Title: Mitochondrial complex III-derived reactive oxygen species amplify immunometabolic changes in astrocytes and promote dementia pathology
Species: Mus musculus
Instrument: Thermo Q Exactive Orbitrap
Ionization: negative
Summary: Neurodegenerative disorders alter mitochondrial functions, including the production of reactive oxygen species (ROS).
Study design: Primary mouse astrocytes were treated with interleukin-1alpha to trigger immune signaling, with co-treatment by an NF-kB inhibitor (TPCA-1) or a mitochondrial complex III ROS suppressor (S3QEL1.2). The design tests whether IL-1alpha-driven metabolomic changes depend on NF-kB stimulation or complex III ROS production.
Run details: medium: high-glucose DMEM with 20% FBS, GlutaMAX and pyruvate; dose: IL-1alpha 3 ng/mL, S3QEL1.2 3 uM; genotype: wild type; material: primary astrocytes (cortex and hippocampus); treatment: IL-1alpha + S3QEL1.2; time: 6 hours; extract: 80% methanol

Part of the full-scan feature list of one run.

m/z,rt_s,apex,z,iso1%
147.030,740,1.8e6,1,7
402.994,740,1.2e6,-,-
117.019,741,6.6e6,1,7
88.040,741,4.6e5,-,-
194.873,742,4.6e5,-,-
96.944,742,4.0e5,-,-
117.019,744,9.1e6,1,5
132.946,744,3.3e6,-,-
147.030,744,2.4e6,1,5
134.943,744,1.2e6,-,-
292.939,744,4.8e5,-,-
78.959,745,1.8e7,-,-
158.925,745,2.2e6,-,-
191.020,745,1.2e6,-,-
334.879,745,1.2e6,-,-
129.019,745,6.4e5,-,-
684.831,745,4.9e5,-,-
194.946,746,4.4e8,1,0
96.969,746,2.6e8,1,0
176.936,746,1.8e8,1,0
292.923,746,9.2e7,1,1
390.900,746,8.2e6,-,-
314.905,746,1.6e6,-,-
488.877,746,1.6e6,-,-
586.854,746,6.6e5,-,-
78.959,747,1.8e7,-,-
156.991,747,6.3e5,-,-
112.040,748,2.5e6,1,6
287.995,748,1.3e6,1,10
176.943,748,8.9e5,-,-
122.025,748,5.9e5,-,-
194.876,748,5.7e5,-,-
412.869,748,3.9e5,-,-
96.969,750,2.5e8,-,-
190.018,750,2.1e6,-,-
124.040,750,1.1e6,-,-
216.928,751,9.4e5,-,-
152.996,751,6.1e5,-,-
128.035,752,5.8e6,-,-
414.845,752,5.7e6,-,-
512.822,752,5.2e6,1,6
221.066,752,5.8e5,-,-
113.024,752,4.3e5,-,-
174.947,753,2.9e6,-,-
175.025,753,7.8e5,-,-
96.973,754,1.1e6,-,-
254.913,754,9.4e5,-,-
98.974,756,2.2e6,-,-
194.939,756,2.0e6,-,-
398.886,757,8.3e5,-,-
178.972,757,6.5e5,-,-
356.999,757,4.8e5,1,12
259.022,758,9.7e5,1,8
96.969,761,1.1e8,1,0
89.024,761,1.8e6,-,-
155.002,761,1.0e6,-,-
119.035,762,2.5e6,1,6
145.014,762,1.2e6,-,-
96.969,765,7.2e7,-,-
610.799,765,7.7e5,1,8
289.115,765,7.3e5,1,12
122.025,770,4.9e5,-,-
145.014,772,6.3e6,1,5
196.894,772,3.0e6,-,-
163.025,772,1.9e6,1,5
101.024,772,1.9e6,1,4
412.882,774,1.4e6,-,-
289.033,775,4.4e5,-,-
155.002,777,1.1e6,-,-
133.008,779,6.1e5,-,-
122.025,779,5.3e5,-,-
115.004,780,6.0e6,-,-
238.977,780,1.5e6,1,5
184.001,780,1.4e6,1,3
237.980,780,3.8e5,-,-
230.991,783,7.6e5,1,5
275.022,784,1.7e6,1,9
168.991,784,5.7e5,-,-
274.025,784,4.8e5,1,9
133.014,785,1.4e8,1,5
115.004,787,9.0e6,1,5
71.014,788,5.8e5,-,-
124.040,789,1.1e6,-,-
723.911,789,6.8e5,-,-
603.965,789,5.9e5,1,14
122.025,789,5.0e5,-,-
281.463,790,4.8e5,2,19
505.988,791,1.8e7,1,12
263.475,791,1.0e7,2,22
587.979,791,4.2e6,1,26
426.022,791,2.2e6,1,12
264.473,791,1.4e6,2,16
312.463,791,9.2e5,2,27
625.933,791,8.2e5,1,32
294.484,791,6.2e5,-,-
516.973,791,5.1e5,2,32
96.969,793,1.6e7,-,-
293.486,793,4.2e6,2,23
201.025,793,1.5e6,-,-
113.024,795,3.9e5,-,-
565.047,798,1.7e7,1,17
134.047,798,9.6e5,1,6
96.970,801,1.2e7,-,-
155.002,804,1.1e6,-,-
402.995,805,1.7e6,1,11
334.879,809,9.3e5,1,6
254.913,811,1.7e6,-,-
314.905,813,8.1e5,-,-
412.882,813,5.6e5,-,-
155.002,814,1.1e6,-,-
132.030,814,7.1e5,1,4
175.036,815,1.7e6,1,6
152.986,817,4.8e5,-,-
259.022,818,2.2e6,1,7
356.999,818,6.7e5,1,8
272.000,819,5.5e5,1,6
342.929,819,4.3e5,1,7
262.963,822,9.6e5,-,-
611.144,825,3.8e6,1,24
305.069,825,2.8e6,2,22
709.121,825,4.0e5,1,24
122.025,827,5.2e5,-,-
184.982,828,4.4e5,-,-
96.970,829,7.0e6,-,-
184.985,830,2.6e7,1,3
370.978,830,1.2e7,1,7
284.911,830,7.4e5,-,-
282.962,832,3.1e6,1,4
394.924,832,5.1e5,1,10
141.017,833,1.6e6,-,-
324.919,833,5.6e5,1,4
226.942,836,5.6e5,-,-
155.002,842,1.1e6,-,-
216.928,846,6.8e5,-,-
254.913,847,1.1e6,-,-
194.906,849,4.8e5,-,-
96.970,850,5.8e6,-,-
78.959,850,1.0e6,-,-
353.004,850,7.9e5,1,7
96.970,854,5.8e6,-,-
168.981,854,7.3e5,1,3
352.968,854,6.4e5,1,7
141.017,855,1.6e6,-,-
264.951,855,5.6e5,-,-
244.952,857,1.3e6,1,2
96.969,858,5.3e6,-,-
78.959,858,2.2e6,-,-
334.957,859,6.3e6,1,7
148.964,859,4.2e5,-,-
166.975,860,1.3e7,1,3
174.937,860,4.5e5,-,-
394.924,860,3.9e5,1,10
119.035,862,2.5e6,-,-
266.900,862,8.5e5,-,-
264.942,863,1.8e7,1,3
482.961,863,3.2e6,1,11
176.926,863,2.7e6,-,-
564.951,863,8.0e5,1,22
251.962,866,1.5e6,2,20
281.972,866,8.8e5,2,28
402.995,867,5.2e5,-,-
194.927,869,2.9e7,1,0
96.960,869,1.1e7,1,0
216.909,869,1.6e6,-,-
195.927,869,4.2e5,-,-
124.040,871,1.1e6,-,-
88.004,871,5.2e5,-,-
141.017,872,1.6e6,-,-
122.025,872,5.2e5,-,-
155.002,873,1.2e6,-,-
174.937,874,1.1e6,-,-
282.953,874,7.3e5,1,4
131.083,876,4.3e5,1,7
216.919,876,4.2e5,-,-
194.936,877,1.3e6,-,-
96.969,878,4.4e6,-,-
281.480,878,1.1e6,2,25
481.977,880,1.3e6,1,10
141.017,881,1.6e6,-,-
294.993,887,5.7e5,1,7
191.020,890,4.9e7,1,7
273.010,890,4.8e5,1,14
111.009,891,1.6e6,1,8
87.009,893,6.0e5,-,-
173.009,894,3.9e6,1,7
129.019,894,1.6e6,1,6
141.017,903,1.8e6,-,-
216.928,903,6.3e5,-,-
159.114,906,4.1e5,-,-
176.936,907,6.0e5,-,-
179.014,910,5.4e5,-,-
422.087,911,5.3e5,1,15
96.970,915,3.8e6,-,-
141.017,921,1.8e6,-,-
216.981,921,4.5e5,1,8
194.946,923,1.5e6,-,-
124.040,923,1.1e6,-,-
301.483,923,4.2e5,2,26
521.983,924,9.4e5,1,12
271.473,924,6.6e5,2,25
